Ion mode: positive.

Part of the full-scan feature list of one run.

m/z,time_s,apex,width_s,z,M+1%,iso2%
156.964,415,1.2e1,6,-,-,-
241.882,415,1.4e1,6,-,-,-
143.959,416,1.1e1,7,-,-,-
158.005,417,2.6e1,3,-,-,-
100.508,417,2.6e1,9,-,-,-
154.991,417,2.1e1,8,-,-,-
182.967,417,1.6e1,5,-,-,-
111.520,417,1.2e1,5,-,-,-
111.984,417,2.5e1,6,-,-,-
117.960,418,1.1e1,14,-,-,-
159.966,418,1.6e1,8,-,-,-
303.893,418,1.1e1,5,-,-,-
110.017,419,2.2e1,9,-,-,-
869.264,419,1.1e1,4,-,-,-
558.173,420,1.4e1,6,-,-,-
497.144,421,3.9e1,3,-,-,-
171.998,421,1.5e1,4,-,-,-
557.168,422,3.5e1,8,-,-,-
112.014,422,3.1e1,4,1,16,-
631.143,422,1.8e1,3,-,-,-
791.223,422,9.1e0,4,-,-,-
557.158,423,3.6e1,8,-,-,-
111.521,423,1.1e1,8,-,-,-
141.963,424,4.9e1,9,-,-,-
169.978,424,1.9e1,10,-,-,-
877.251,424,1.1e1,7,-,-,-
111.987,424,2.9e1,4,-,-,-
114.972,424,1.1e1,6,-,-,-
330.076,425,3.1e1,7,-,-,-
158.002,426,2.8e1,8,-,-,-
330.068,426,2.7e1,5,-,-,-
130.012,426,1.6e1,5,-,-,-
839.217,426,1.8e1,4,-,-,-
333.083,427,4.0e1,4,-,-,-
365.141,428,4.1e1,3,-,-,-
267.067,428,3.5e1,6,-,-,-
374.290,428,2.6e1,4,-,-,-
604.429,428,1.0e1,6,-,-,-
424.151,429,3.2e1,3,-,-,-
716.360,429,2.2e1,6,-,-,-
362.132,429,1.9e1,6,-,-,-
257.195,430,4.6e1,6,-,-,-
908.286,430,2.2e1,4,-,-,-
680.430,430,1.3e1,3,-,-,-
475.332,430,1.2e1,4,-,-,-
125.091,430,1.0e1,4,-,-,-
365.135,430,5.9e1,6,1,23,-
363.178,430,1.2e1,6,-,-,-
346.261,431,3.8e1,5,-,-,-
196.145,431,3.4e1,7,-,-,-
307.084,431,5.2e1,4,-,-,-
708.379,431,3.2e1,6,-,-,-
603.429,431,2.8e1,5,-,-,-
692.340,431,2.0e1,5,-,-,-
765.285,431,1.2e1,6,-,-,-
307.091,432,5.5e1,8,-,-,-
487.339,432,2.7e1,3,-,-,-
382.152,432,2.6e1,7,-,-,-
695.402,432,1.7e1,6,-,-,-
257.192,432,5.1e1,4,-,-,-
213.150,432,4.6e1,6,-,-,-
505.345,432,4.3e1,4,-,-,-
235.168,432,4.2e1,7,-,-,-
177.128,432,4.1e1,6,-,-,-
424.159,432,3.2e1,5,-,-,-
387.149,432,3.2e1,7,-,-,-
679.432,432,3.0e1,7,-,-,-
133.103,432,2.4e1,8,-,-,-
171.993,432,1.4e1,2,-,-,-
107.084,432,1.3e1,4,-,-,-
389.144,432,9.1e0,4,-,-,-
277.216,433,3.2e1,4,-,-,-
241.879,434,1.1e1,6,-,-,-
557.167,435,4.6e1,7,-,-,-
497.146,435,4.3e1,7,-,-,-
145.929,436,1.4e1,3,-,-,-
117.967,436,1.0e1,5,-,-,-
186.958,436,5.6e1,22,-,-,-
159.964,436,1.9e1,5,-,-,-
110.017,436,1.9e1,4,-,-,-
141.962,437,4.0e1,5,-,-,-
111.983,437,2.8e1,5,-,-,-
659.139,438,1.9e1,7,-,-,-
130.009,438,1.9e1,6,-,-,-
111.518,438,1.4e1,7,-,-,-
186.961,439,5.0e1,4,-,-,-
158.005,439,3.5e1,8,-,-,-
143.962,440,9.1e0,5,-,-,-
236.951,441,9.1e0,3,-,-,-
141.959,441,3.7e1,4,-,-,-
171.991,442,1.8e1,9,-,-,-
100.508,443,1.7e1,20,-,-,-
186.957,444,5.7e1,16,-,-,-
145.931,444,1.9e1,6,-,-,-
110.018,445,2.9e1,12,-,-,-
158.001,445,2.9e1,14,-,-,-
112.961,445,1.7e1,7,-,-,-
396.229,445,1.3e1,3,-,-,-
130.017,446,1.1e1,3,-,-,-
156.970,447,1.7e1,8,-,-,-
401.190,447,1.2e1,4,-,-,-
115.964,448,1.8e1,10,-,-,-
139.988,448,1.5e1,5,-,-,-
158.007,450,2.6e1,12,-,-,-
149.953,450,9.1e0,5,-,-,-
169.978,451,1.9e1,4,-,-,-
123.117,451,1.0e1,2,-,-,-
147.120,452,3.4e1,6,-,-,-
325.102,452,1.0e1,4,-,-,-
719.409,453,6.0e1,3,1,27,-
171.099,453,2.3e1,3,-,-,-
196.139,453,2.6e1,3,-,-,-
308.097,453,2.5e1,3,-,-,-
607.459,453,1.5e1,5,-,-,-
125.099,453,1.1e1,4,-,-,-
267.066,454,4.8e1,3,-,-,-
147.114,454,4.2e1,4,-,-,-
145.929,454,1.2e1,3,-,-,-
179.146,454,2.1e1,3,-,-,-
625.468,454,1.2e1,3,-,-,-
612.298,455,5.7e1,7,-,-,-
718.413,455,3.5e1,5,-,-,-
135.116,455,2.8e1,4,-,-,-
111.984,455,2.1e1,12,-,-,-
278.223,455,5.9e1,6,-,-,-
113.963,455,4.9e1,4,-,-,-
165.129,455,4.9e1,10,-,-,-
596.295,455,2.0e1,4,-,-,-
614.290,455,1.7e1,3,-,-,-
1098.586,455,1.4e1,5,-,-,-
612.286,456,5.4e1,5,-,-,-
177.128,456,5.1e1,10,-,-,-
283.068,456,2.0e1,4,-,-,-
686.462,456,2.3e1,5,-,-,-
107.085,456,1.0e1,7,-,-,-
389.164,457,2.3e1,3,-,-,-
115.967,457,1.9e1,13,-,-,-
383.167,457,2.1e1,4,-,-,-
110.023,457,1.8e1,4,-,-,-
253.074,457,1.8e1,4,-,-,-
123.118,457,1.7e1,5,-,-,-
779.296,457,1.3e1,4,-,-,-
159.117,458,5.8e1,9,1,13,-
308.094,458,3.0e1,4,-,-,-
683.465,458,2.9e1,8,-,-,-
367.155,458,2.7e1,3,-,-,-
151.114,458,2.5e1,10,-,-,-
1099.572,458,1.2e1,4,-,-,-
354.240,458,5.6e1,10,-,-,-
685.443,458,4.9e1,7,-,-,-
712.399,458,2.9e1,6,-,-,-
713.415,458,2.5e1,9,-,-,-
386.180,458,2.3e1,5,-,-,-
489.359,458,1.7e1,5,-,-,-
723.401,458,9.5e0,4,-,-,-
376.309,459,2.6e1,10,-,-,-
356.056,459,1.1e1,3,-,-,-
569.362,459,3.6e1,3,1,50,-
239.066,459,2.0e1,4,-,-,-
125.093,459,1.2e1,5,-,-,-
109.104,459,9.1e0,4,-,-,-
213.149,460,5.2e1,9,-,-,-
362.293,460,4.5e1,7,-,-,-
133.105,460,4.2e1,6,-,-,-
119.086,460,4.1e1,10,-,-,-
348.284,460,2.8e1,3,-,-,-
198.160,460,1.5e1,3,-,-,-
184.985,460,1.0e1,5,-,-,-
133.101,460,4.8e1,5,-,-,-
480.216,460,3.1e1,4,-,-,-
865.392,460,2.0e1,4,-,-,-
107.082,460,1.4e1,4,-,-,-
983.464,460,1.4e1,3,-,-,-
481.233,461,2.3e1,3,-,-,-
107.090,461,1.5e1,4,-,-,-
147.121,461,1.2e1,3,-,-,-
480.242,462,3.0e1,4,-,-,-
496.207,462,2.2e1,3,-,-,-
121.106,463,1.8e1,4,-,-,-
123.080,463,1.2e1,8,-,-,-
137.099,463,1.1e1,5,-,-,-
165.133,463,1.2e1,4,-,-,-
162.139,464,5.1e1,9,-,-,-
453.278,464,4.5e1,6,-,-,-
310.098,464,3.1e1,4,-,-,-
536.156,464,2.5e1,3,-,-,-
111.980,464,1.9e1,5,-,-,-
268.080,464,3.2e1,5,-,-,-
141.962,464,3.1e1,3,-,-,-
135.120,465,3.3e1,6,-,-,-
750.306,465,2.5e1,5,-,-,-
121.102,465,2.4e1,5,-,-,-
239.073,465,2.3e1,8,-,-,-
215.165,465,1.8e1,4,-,-,-
133.102,465,4.2e1,4,-,-,-
749.308,465,3.0e1,5,-,-,-
107.087,465,1.3e1,4,-,-,-
267.111,466,3.8e1,3,-,-,-
137.133,466,3.6e1,8,-,-,-
273.085,466,3.6e1,4,-,-,-
